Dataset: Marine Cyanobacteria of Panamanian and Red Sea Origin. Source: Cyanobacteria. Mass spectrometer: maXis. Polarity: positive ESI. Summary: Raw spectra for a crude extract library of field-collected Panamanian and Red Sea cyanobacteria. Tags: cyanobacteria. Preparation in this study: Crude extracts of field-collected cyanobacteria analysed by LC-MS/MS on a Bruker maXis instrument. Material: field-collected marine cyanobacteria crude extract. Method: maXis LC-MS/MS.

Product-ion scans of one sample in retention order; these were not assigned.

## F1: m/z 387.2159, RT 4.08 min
peaks:
  387.214: 999
  385.212: 78
  385.153: 84
  370.710: 63
  255.122: 64
  254.133: 74
  206.129: 69
  205.130: 103
  197.084: 62
  188.205: 66
  162.064: 69
  147.113: 63
  100.110: 146
  97.062: 64

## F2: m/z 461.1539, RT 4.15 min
peaks:
  446.143: 221
  445.140: 762
  444.147: 201
  443.143: 999
  430.299: 173
  414.119: 226
  413.116: 564
  412.286: 360
  412.121: 220
  411.118: 591
  221.116: 143
  159.113: 176
  145.098: 199
  105.071: 139

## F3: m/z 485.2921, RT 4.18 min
peaks:
  485.289: 901
  470.286: 414
  467.319: 240
  466.315: 728
  449.310: 161
  448.305: 486
  431.294: 241
  430.296: 648
  413.283: 374
  412.285: 999
  338.257: 197
  337.253: 484
  319.243: 206
  209.131: 206

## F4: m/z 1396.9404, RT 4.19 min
peaks:
  1396.939: 71
  934.624: 76
  933.623: 158
  932.626: 453
  931.626: 750
  488.293: 54
  467.320: 421
  466.315: 999
  449.307: 193
  448.305: 585
  431.301: 250
  430.293: 567
  413.286: 150
  412.283: 335

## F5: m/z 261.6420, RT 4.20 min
peaks:
  253.129: 984
  216.100: 999
  204.112: 869
  173.013: 883

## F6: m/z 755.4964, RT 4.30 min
peaks:
  755.491: 193
  753.424: 39
  752.236: 31
  621.409: 75
  564.219: 31
  479.994: 35
  391.207: 64
  389.221: 237
  388.217: 558
  387.213: 999
  373.203: 46
  363.223: 44
  349.141: 42
  344.128: 33

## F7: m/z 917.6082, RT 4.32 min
peaks:
  917.608: 999
  789.985: 157
  512.354: 293
  511.348: 301
  371.238: 201
  370.279: 226
  369.273: 619
  352.225: 336
  342.288: 176
  341.276: 537
  180.130: 144
  115.130: 144
  115.084: 154
  114.127: 313

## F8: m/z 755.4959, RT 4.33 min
peaks:
  755.490: 269
  622.428: 27
  621.412: 55
  620.170: 26
  438.222: 28
  419.203: 43
  393.194: 28
  392.214: 35
  391.211: 50
  390.226: 41
  389.224: 132
  388.216: 381
  387.393: 28
  387.213: 999

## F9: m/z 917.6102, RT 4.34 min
peaks:
  917.607: 999
  789.981: 415
  778.308: 247
  739.591: 231
  692.735: 255
  677.973: 227
  552.295: 294
  511.344: 662
  428.045: 243
  369.271: 991
  353.224: 239
  352.225: 376
  114.127: 462
  97.015: 251

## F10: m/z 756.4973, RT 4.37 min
peaks:
  756.494: 860
  622.428: 121
  621.422: 210
  437.190: 104
  418.475: 109
  395.246: 99
  393.225: 166
  391.224: 88
  390.223: 259
  389.223: 322
  388.217: 999
  387.409: 90
  387.213: 964
  361.188: 80

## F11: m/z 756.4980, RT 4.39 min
peaks:
  756.493: 640
  690.449: 76
  638.375: 106
  623.439: 101
  622.426: 134
  621.417: 229
  395.181: 73
  394.215: 65
  392.205: 68
  390.221: 140
  389.221: 472
  388.218: 999
  387.213: 855
  376.293: 70

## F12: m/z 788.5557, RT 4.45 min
peaks:
  788.553: 999
  756.528: 134
  562.381: 216
  499.317: 102
  467.283: 262
  437.195: 93
  373.212: 93
  373.083: 121
  260.166: 108
  208.133: 490
  154.120: 202
  134.098: 196
  101.115: 104
  100.112: 190

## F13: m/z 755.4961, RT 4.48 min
peaks:
  755.489: 999
  656.252: 68
  622.419: 97
  621.419: 93
  437.190: 54
  393.232: 96
  390.238: 62
  389.233: 298
  388.213: 78
  387.214: 317
  347.172: 62
  338.916: 68
  308.125: 68
  227.063: 48

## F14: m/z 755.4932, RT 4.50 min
peaks:
  755.493: 779
  697.696: 91
  621.414: 180
  527.302: 96
  391.226: 86
  390.232: 109
  389.218: 158
  388.218: 561
  387.212: 999
  379.209: 94
  375.167: 82
  347.156: 82
  137.100: 83
  125.060: 82

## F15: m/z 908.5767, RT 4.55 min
peaks:
  908.572: 999
  876.544: 249
  844.561: 70
  728.499: 94
  682.396: 131
  619.333: 122
  498.265: 96
  497.268: 120
  329.155: 184
  328.154: 805
  170.116: 79
  154.120: 63
  134.099: 121
  100.111: 379

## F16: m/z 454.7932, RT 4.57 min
peaks:
  454.790: 999
  439.284: 106
  438.775: 186
  372.266: 103
  371.752: 179
  355.738: 142
  328.153: 417
  227.173: 244
  186.148: 192
  170.117: 825
  154.121: 108
  138.090: 374
  134.097: 189
  100.111: 437

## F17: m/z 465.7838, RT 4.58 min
peaks:
  465.781: 999
  463.225: 104
  462.290: 84
  458.315: 86
  391.748: 125
  385.189: 130
  365.231: 130
  364.217: 82
  233.123: 79
  195.048: 76
  193.117: 82
  154.124: 77
  137.061: 81
  100.111: 218

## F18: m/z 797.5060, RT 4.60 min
peaks:
  797.501: 999
  795.445: 60
  737.473: 94
  661.162: 87
  625.220: 55
  622.431: 217
  621.419: 187
  545.396: 108
  459.173: 56
  438.200: 106
  437.185: 169
  433.241: 57
  409.167: 72

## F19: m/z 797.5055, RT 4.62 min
peaks:
  797.500: 999
  737.492: 45
  622.425: 149
  621.493: 86
  621.419: 266
  561.275: 52
  455.107: 46
  438.191: 44
  437.191: 90
  433.212: 53
  393.170: 36
  389.231: 44
  325.232: 61
  314.243: 51

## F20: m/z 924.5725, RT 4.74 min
peaks:
  924.575: 138
  923.010: 340
  922.579: 29
  922.006: 999
  817.460: 23
  791.014: 37
  789.992: 73
  682.405: 25
  677.976: 44
  614.340: 28
  501.138: 26
  497.266: 33
  328.152: 40

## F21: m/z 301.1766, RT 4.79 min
peaks:
  301.180: 415
  299.193: 356
  285.173: 131
  257.230: 131
  256.262: 999
  247.097: 199
  184.061: 215
  171.113: 140
  142.074: 189

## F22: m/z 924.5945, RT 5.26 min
peaks:
  924.603: 59
  923.010: 242
  922.588: 100
  922.011: 999
  891.565: 25
  890.563: 42
  789.992: 41
  724.750: 25
  602.325: 29
  512.277: 45
  343.169: 46
  342.171: 66
  154.120: 48
  100.111: 73

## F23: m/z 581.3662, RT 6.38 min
peaks:
  581.363: 999
  527.221: 38
  509.269: 39
  479.490: 49
  421.197: 52
  374.260: 52
  230.114: 68

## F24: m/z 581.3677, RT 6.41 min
peaks:
  581.367: 999
  541.265: 55
  521.381: 45
  470.551: 45
  469.231: 47
  390.180: 39
  331.184: 38
  249.105: 47
  199.090: 58
  186.085: 70

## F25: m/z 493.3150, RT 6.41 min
peaks:
  493.310: 999
  491.299: 99
  459.145: 62
  453.305: 79
  421.219: 99
  214.120: 94
  184.082: 73

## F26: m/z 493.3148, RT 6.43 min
peaks:
  493.313: 999
  491.333: 40
  483.740: 62
  381.196: 56
  215.074: 54
  171.099: 58
  156.078: 82
  155.067: 54
  107.051: 72

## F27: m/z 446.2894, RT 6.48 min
peaks:
  446.285: 999
  428.298: 625
  427.305: 365
  367.840: 573
  315.174: 764
  171.109: 547
  151.079: 521

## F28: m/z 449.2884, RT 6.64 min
peaks:
  449.286: 999
  447.300: 45
  446.281: 55
  441.693: 50
  428.946: 61
  426.224: 65
  364.137: 52
  347.093: 49
  337.153: 66
  331.253: 49
  231.168: 49
  188.054: 40
  186.086: 86
  134.103: 114

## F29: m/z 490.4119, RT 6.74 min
peaks:
  490.411: 999
  488.360: 619
  485.768: 387
  471.336: 401
  458.379: 401
  442.191: 333
  437.187: 530
  359.206: 449
  269.084: 469
  259.110: 482
  243.118: 530
  236.144: 571
  229.111: 455
  197.079: 387

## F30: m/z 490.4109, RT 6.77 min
peaks:
  490.409: 999
  488.363: 394
  488.233: 273
  471.330: 579
  458.375: 415
  442.198: 373
  419.175: 358
  401.177: 305
  381.187: 368
  365.142: 294
  359.210: 273
  285.173: 300
  277.217: 473
  236.151: 531

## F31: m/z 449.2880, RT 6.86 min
peaks:
  449.286: 999
  447.390: 116
  447.276: 43
  446.386: 184
  419.181: 43
  415.202: 58
  186.086: 40

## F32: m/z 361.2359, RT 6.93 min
peaks:
  361.235: 999
  359.207: 49
  323.148: 36
  289.149: 26
  139.006: 25

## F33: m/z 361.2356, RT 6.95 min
peaks:
  361.235: 999
  359.223: 51
  305.238: 45
  249.108: 47
  163.072: 79
  152.063: 39

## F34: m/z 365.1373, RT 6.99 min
peaks:
  365.136: 999
  363.246: 93
  362.238: 58
  347.219: 55
  303.084: 85
  287.248: 86
  214.924: 80
  133.092: 60

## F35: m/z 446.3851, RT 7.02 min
peaks:
  446.383: 999
  442.204: 77
  403.159: 44
  365.144: 41
  315.178: 53
  251.128: 61
  243.149: 62

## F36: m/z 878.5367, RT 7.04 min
peaks:
  878.535: 999
  604.125: 84
  421.234: 80

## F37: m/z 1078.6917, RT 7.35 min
peaks:
  1078.687: 999
  363.241: 45

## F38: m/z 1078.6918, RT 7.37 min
peaks:
  1078.687: 999
  1058.711: 42
  547.829: 87

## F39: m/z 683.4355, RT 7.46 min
peaks:
  683.432: 999
  680.489: 27
  679.490: 34
  668.480: 40
  603.304: 42
  538.375: 38
  453.187: 38
  391.248: 30
  384.982: 38
  381.200: 32
  375.015: 42
  331.168: 26
  200.097: 30

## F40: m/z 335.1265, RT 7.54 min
peaks:
  335.125: 999
  333.334: 86
  333.248: 46
  332.328: 51
  331.253: 66
  311.890: 66
  308.154: 72
  236.084: 69
  132.998: 75

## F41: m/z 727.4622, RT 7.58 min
peaks:
  727.460: 999
  375.267: 44
  362.061: 48
  295.070: 48

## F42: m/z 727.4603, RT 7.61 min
peaks:
  727.458: 999
  725.437: 51
  724.295: 43
  723.512: 40
  641.346: 32
  613.363: 26
  561.236: 25
  412.770: 33
  391.189: 29
  273.137: 25
  245.144: 37
  227.128: 42
  145.099: 33
  122.093: 37

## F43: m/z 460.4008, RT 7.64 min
peaks:
  460.398: 999
  441.319: 377
  316.192: 189
  315.177: 311
  244.969: 365
  242.973: 587
  220.096: 159
  219.097: 885
  208.991: 178
  207.000: 255
  181.000: 220
  179.001: 325
  135.105: 157
  134.095: 366

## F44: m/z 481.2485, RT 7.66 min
peaks:
  481.245: 628
  479.327: 358
  479.248: 999
  478.321: 442
  478.273: 99
  447.071: 204
  341.166: 345
  340.161: 182
  339.165: 665
  291.234: 109
  258.092: 117
  256.088: 242
  188.137: 99
  172.001: 92

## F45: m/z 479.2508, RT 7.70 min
peaks:
  479.249: 999
  477.282: 58
  448.274: 66
  434.254: 195
  341.162: 335
  340.155: 227
  339.166: 743
  322.144: 52
  288.717: 53
  282.008: 57
  258.085: 59
  256.092: 171
  224.168: 54
  218.108: 51

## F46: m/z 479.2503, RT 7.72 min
peaks:
  479.248: 999
  435.272: 78
  434.258: 58
  407.703: 48
  344.140: 73
  343.154: 79
  342.158: 63
  341.163: 310
  340.155: 233
  339.165: 520
  257.093: 95
  256.094: 78
  240.059: 55
  228.058: 60

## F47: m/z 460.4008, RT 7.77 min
peaks:
  460.400: 999
  315.180: 78
  244.972: 63
  242.973: 107
  236.151: 32
  220.100: 27
  219.095: 246
  208.995: 38
  206.997: 107
  188.052: 59
  180.999: 57
  179.002: 78
  143.025: 32
  134.096: 212

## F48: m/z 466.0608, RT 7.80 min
peaks:
  464.307: 659
  464.065: 94
  463.304: 999
  463.058: 82
  246.968: 134
  244.971: 251
  221.092: 100
  220.098: 83
  219.095: 538
  208.993: 158
  180.999: 184
  179.002: 95
  143.026: 86
  134.096: 259

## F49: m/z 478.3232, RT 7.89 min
peaks:
  478.321: 999
  450.288: 24
  449.283: 31
  435.260: 40
  434.259: 83
  342.146: 41
  341.160: 104
  340.157: 91
  339.166: 281
  329.202: 19
  322.141: 20
  258.089: 31
  256.091: 37
  256.054: 16

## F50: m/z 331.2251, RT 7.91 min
peaks:
  331.224: 999
  329.164: 67
  328.692: 83
  309.235: 84
  300.141: 79
  297.216: 86
  271.897: 82
  240.266: 74

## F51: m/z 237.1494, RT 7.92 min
peaks:
  227.130: 431
  225.147: 966
  218.133: 586
  214.117: 228
  214.046: 410
  196.101: 213
  188.918: 231
  179.088: 571
  169.063: 203
  163.111: 562
  154.125: 219
  149.058: 210
  129.051: 210
  107.047: 999

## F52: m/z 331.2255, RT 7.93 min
peaks:
  331.223: 999
  293.204: 54
  240.268: 42
  240.128: 59
  105.072: 60

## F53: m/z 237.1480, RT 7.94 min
peaks:
  225.144: 999
  218.133: 504
  214.047: 208
  205.111: 211
  204.118: 487
  203.106: 153
  190.098: 223
  182.092: 168
  181.088: 158
  165.104: 492
  165.070: 183
  149.058: 256
  143.069: 196
  129.055: 168

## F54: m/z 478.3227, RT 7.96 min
peaks:
  478.322: 999
  449.283: 36
  435.261: 44
  434.258: 97
  342.149: 35
  341.163: 107
  340.160: 114
  339.164: 330
  329.198: 20
  322.134: 17
  304.177: 18
  286.158: 18
  256.091: 41
  171.996: 20

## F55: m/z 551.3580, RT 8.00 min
peaks:
  551.354: 999
  531.369: 49
  529.025: 78
  526.991: 52
  448.129: 69
  294.184: 60
  293.179: 63
  279.159: 123
  279.114: 52
  269.110: 67
  232.104: 68
  213.088: 67
  169.086: 78
  111.036: 69

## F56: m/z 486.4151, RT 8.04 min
peaks:
  486.414: 999
  484.260: 46
  483.320: 52
  483.247: 66
  411.148: 74
  383.151: 50
  359.211: 110
  344.844: 70
  344.161: 76
  291.226: 80
  233.024: 57
  165.091: 71
  144.103: 58
  121.063: 64

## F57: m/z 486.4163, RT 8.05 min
peaks:
  486.415: 999
  430.274: 47
  343.162: 56
  341.162: 32
  236.162: 80
  209.086: 49
  183.108: 56
  165.092: 35
  165.059: 33
  151.146: 39
  147.084: 51
  144.099: 71
  121.070: 46
  97.100: 49

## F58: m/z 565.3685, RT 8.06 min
peaks:
  565.368: 444
  563.331: 61
  562.854: 134
  562.400: 118
  558.636: 78
  550.254: 81
  516.227: 83
  412.278: 96
  313.277: 67
  295.167: 60
  294.177: 193
  293.174: 999
  152.974: 79
  117.070: 79

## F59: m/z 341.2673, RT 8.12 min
peaks:
  341.266: 999
  299.163: 52
  282.148: 93
  258.084: 76
  219.140: 67
  157.097: 50

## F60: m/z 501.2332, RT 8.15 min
peaks:
  501.231: 999
  463.251: 20
  458.865: 22
  438.208: 19
  379.283: 22
  359.205: 31
  349.268: 25
  271.150: 16
  261.219: 16
  233.177: 39
  205.117: 18
  204.166: 27

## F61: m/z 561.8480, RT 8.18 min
peaks:
  561.842: 405
  560.324: 486
  556.222: 513
  543.389: 954
  505.850: 666
  483.293: 999
  295.185: 432
  140.109: 450

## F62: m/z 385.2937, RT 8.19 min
peaks:
  385.293: 999
  383.227: 53
  324.326: 59
  290.138: 52
  256.094: 48
  255.123: 64
  245.051: 48
  227.131: 49
  181.051: 91
  109.064: 66

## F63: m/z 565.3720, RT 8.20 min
peaks:
  565.372: 999
  563.365: 107
  563.278: 58
  562.365: 120
  562.335: 95
  561.842: 103
  494.268: 90
  479.254: 73
  435.253: 90
  425.240: 58
  424.986: 75
  424.203: 81
  250.067: 88
  157.072: 74

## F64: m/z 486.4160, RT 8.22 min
peaks:
  486.415: 999
  424.316: 34
  354.731: 40
  281.137: 37
  224.153: 37
  193.118: 57
  102.057: 31

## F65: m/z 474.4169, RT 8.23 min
peaks:
  474.415: 999
  472.275: 150
  455.334: 155
  449.281: 84
  434.258: 263
  420.267: 128
  377.202: 126
  356.704: 126
  337.706: 148
  329.202: 99
  316.182: 150
  287.154: 139
  127.034: 126
  117.074: 130

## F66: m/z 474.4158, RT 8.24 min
peaks:
  474.414: 999
  455.327: 89
  434.258: 74
  339.157: 49
  315.176: 56
  315.150: 46
  237.149: 98
  178.030: 68
  162.107: 55
  154.983: 51
  108.088: 72

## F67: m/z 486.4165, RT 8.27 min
peaks:
  486.416: 999
  425.311: 38
  424.302: 36
  241.125: 44
  144.103: 50
  93.068: 62

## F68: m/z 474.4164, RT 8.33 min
peaks:
  474.415: 999
  377.183: 25
  376.242: 25
  337.154: 30
  322.173: 25
  315.189: 49
  299.153: 22
  295.211: 22
  282.833: 22
  236.148: 46
  159.033: 25
  144.105: 64
  142.067: 24
  121.069: 22

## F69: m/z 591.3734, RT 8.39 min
peaks:
  589.247: 80
  564.632: 70
  431.075: 68
  343.222: 71
  334.236: 67
  333.175: 157
  319.153: 85
  317.170: 72
  316.165: 193
  315.210: 83
  315.163: 999
  299.187: 75
  237.081: 70
  198.027: 71

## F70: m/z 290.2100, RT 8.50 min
peaks:
  290.208: 999
  123.074: 54
  111.083: 69

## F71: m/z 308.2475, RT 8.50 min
peaks:
  308.246: 999
  306.246: 202
  290.282: 200
  289.274: 133
  271.199: 144
  257.209: 138
  222.073: 133
  191.103: 140
  182.124: 178
  173.118: 344
  164.119: 146
  154.115: 160
  141.135: 133
  131.000: 364

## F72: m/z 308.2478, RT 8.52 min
peaks:
  308.246: 999
  297.745: 90
  290.276: 123
  289.279: 253
  289.199: 152
  191.127: 205
  182.125: 95
  173.116: 167
  167.996: 101
  159.040: 109
  140.111: 133
  109.105: 97
  95.085: 83
  93.056: 84

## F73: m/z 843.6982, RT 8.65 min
peaks:
  843.696: 133
  573.436: 71
  561.446: 97
  557.438: 188
  556.435: 348
  555.429: 999
  345.227: 84
  328.218: 72
  327.218: 172
  301.149: 72
  289.207: 94
  288.788: 69
  273.186: 86
  184.073: 67

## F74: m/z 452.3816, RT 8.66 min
peaks:
  345.231: 72
  327.219: 78
  317.259: 38
  312.225: 39
  310.754: 40
  309.248: 183
  308.749: 445
  308.247: 999
  302.102: 40
  210.135: 90
  191.128: 134
  182.125: 69
  173.116: 233
  164.115: 51

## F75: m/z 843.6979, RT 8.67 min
peaks:
  843.694: 157
  574.434: 54
  573.442: 92
  559.417: 54
  556.431: 272
  555.429: 999
  542.828: 53
  346.232: 61
  345.228: 261
  329.219: 49
  327.219: 123
  311.253: 72
  273.181: 111
  271.194: 88

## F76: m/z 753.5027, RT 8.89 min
peaks:
  751.420: 50
  615.303: 56
  478.310: 72
  390.248: 79
  389.249: 223
  388.314: 85
  388.245: 999
  368.294: 59
  347.204: 70
  341.175: 51
  302.215: 75
  276.121: 154
  194.114: 51

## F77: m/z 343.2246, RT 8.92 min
peaks:
  343.225: 999
  341.269: 122
  341.238: 89
  341.173: 256
  319.782: 77
  281.134: 64
  159.116: 67

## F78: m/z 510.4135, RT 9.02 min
peaks:
  510.413: 999
  508.317: 81
  508.289: 101
  425.348: 81
  424.347: 127
  423.344: 196
  407.345: 135
  382.746: 74
  295.320: 69
  285.172: 69
  280.224: 81
  279.233: 89
  121.102: 93
  47.069: 68

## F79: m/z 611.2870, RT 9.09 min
peaks:
  611.283: 999
  570.312: 133
  569.304: 117
  568.299: 352
  567.294: 701
  540.273: 110
  539.260: 250
  538.250: 139
  521.250: 124
  504.245: 124
  503.242: 349
  495.262: 108
  465.223: 126
  421.232: 85

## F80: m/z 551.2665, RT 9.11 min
peaks:
  551.266: 999
  549.244: 91
  548.906: 68
  536.236: 107
  534.249: 92
  533.258: 339
  523.271: 153
  495.276: 65
  479.243: 92
  463.209: 199
  462.252: 79
  461.226: 90
  449.226: 73
  435.211: 101

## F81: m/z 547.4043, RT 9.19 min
peaks:
  545.362: 274
  545.303: 277
  533.251: 971
  523.269: 420
  505.264: 402
  477.265: 263
  463.212: 256
  461.238: 473
  435.209: 274
  329.199: 768
  312.191: 313
  311.189: 999
  293.179: 679
  144.080: 291

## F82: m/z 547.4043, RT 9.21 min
peaks:
  544.349: 222
  534.258: 298
  533.253: 534
  523.270: 722
  494.271: 200
  476.223: 290
  463.212: 233
  460.225: 222
  447.215: 219
  421.230: 224
  329.198: 307
  311.188: 999
  293.178: 829
  237.136: 219

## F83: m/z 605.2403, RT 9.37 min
peaks:
  605.241: 999
  603.228: 432
  591.266: 600
  549.248: 365
  547.233: 395
  531.237: 651
  529.220: 554
  503.241: 344
  501.230: 378
  500.218: 533
  499.206: 722
  498.204: 588
  486.218: 378
  476.241: 340

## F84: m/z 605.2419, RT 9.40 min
peaks:
  605.236: 999
  603.386: 332
  603.212: 282
  591.258: 335
  577.240: 315
  550.255: 237
  547.232: 304
  531.235: 433
  520.238: 231
  501.227: 350
  500.222: 284
  499.210: 312
  490.231: 247
  486.229: 229

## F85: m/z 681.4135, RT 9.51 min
peaks:
  681.412: 765
  679.418: 999
  467.280: 60
  446.245: 81
  426.244: 123
  421.256: 86
  370.305: 73
  361.150: 80
  326.180: 76
  321.185: 71
  298.177: 73
  276.164: 73
  266.776: 76
  254.137: 87

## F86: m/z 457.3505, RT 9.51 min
peaks:
  457.349: 999
  400.172: 45
  383.263: 47
  361.209: 89
  311.251: 63
  243.229: 51
  145.101: 71
  105.071: 48

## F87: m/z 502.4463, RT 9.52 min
peaks:
  502.447: 999
  390.299: 125
  348.197: 94
  325.235: 70
  297.125: 58
  271.150: 109
  197.077: 59
  195.067: 57
  179.071: 58
  177.059: 51
  165.087: 106
  133.072: 77

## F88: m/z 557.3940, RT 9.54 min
peaks:
  557.391: 999
  555.426: 59
  555.363: 59
  555.277: 95
  528.364: 64
  527.380: 102
  525.365: 204
  524.260: 72
  495.354: 103
  493.339: 58
  326.827: 92
  266.182: 86
  191.050: 89
  107.084: 103

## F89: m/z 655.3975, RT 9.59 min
peaks:
  655.391: 277
  546.314: 259
  545.308: 811
  543.270: 284
  527.301: 315
  490.248: 239
  489.246: 440
  471.236: 241
  463.302: 248
  433.182: 259
  324.189: 231
  323.186: 999
  267.124: 952
  163.110: 351

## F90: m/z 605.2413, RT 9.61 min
peaks:
  605.238: 999
  603.226: 361
  545.224: 83
  530.222: 93
  529.221: 380
  528.211: 122
  527.204: 97
  502.232: 132
  501.228: 319
  500.220: 342
  499.212: 166
  498.205: 163
  497.191: 75
  490.235: 90

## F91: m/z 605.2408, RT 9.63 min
peaks:
  605.239: 999
  603.222: 369
  546.215: 66
  545.220: 55
  530.224: 92
  529.218: 192
  528.208: 144
  527.207: 132
  502.232: 131
  501.228: 300
  500.220: 331
  499.209: 224
  498.204: 209
  484.220: 51
